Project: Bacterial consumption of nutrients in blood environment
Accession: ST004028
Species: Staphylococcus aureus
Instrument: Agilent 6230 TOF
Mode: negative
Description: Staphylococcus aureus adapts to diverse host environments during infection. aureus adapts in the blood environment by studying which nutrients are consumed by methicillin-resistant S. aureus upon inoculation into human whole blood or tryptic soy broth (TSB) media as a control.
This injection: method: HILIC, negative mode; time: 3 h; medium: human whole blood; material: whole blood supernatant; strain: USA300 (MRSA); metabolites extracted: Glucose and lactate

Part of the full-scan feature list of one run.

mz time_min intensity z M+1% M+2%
454.852 16.44 6.2e3 - - -
476.850 16.44 6.2e3 - - -
1038.001 16.46 9.2e3 - - -
448.856 16.46 6.4e3 - - -
193.940 16.47 9.3e3 - - -
294.893 16.47 7.6e3 - - -
186.971 16.47 7.5e3 - - -
544.834 16.47 6.4e3 - - -
283.001 16.47 6.2e3 - - -
111.855 16.49 1.2e4 - - -
294.948 16.49 7.4e3 - - -
472.874 16.49 6.6e3 - - -
428.901 16.51 1.0e4 - - -
360.888 16.51 6.3e3 - - -
290.936 16.52 9.8e3 - - -
430.868 16.54 9.6e3 - - -
211.961 16.54 9.0e3 - - -
456.865 16.54 6.3e3 - - -
209.959 16.57 1.7e4 - - -
125.991 16.57 6.2e3 - - -
656.880 16.61 9.8e3 - - -
240.934 16.61 8.7e3 - - -
312.912 16.61 6.2e3 - - -
502.845 16.62 6.4e3 - - -
484.869 16.64 6.7e3 - - -
186.972 16.66 7.6e3 - - -
500.852 16.66 6.8e3 - - -
137.006 16.67 8.6e3 - - -
522.830 16.67 6.6e3 - - -
212.958 16.69 1.1e4 - - -
346.908 16.69 1.1e4 - - -
428.896 16.69 9.8e3 - - -
376.905 16.69 8.6e3 - - -
312.909 16.69 7.1e3 - - -
206.957 16.69 6.6e3 - - -
550.852 16.69 6.4e3 - - -
262.926 16.71 8.3e3 - - -
352.915 16.71 6.6e3 - - -
236.947 16.71 6.3e3 - - -
436.874 16.72 6.7e3 - - -
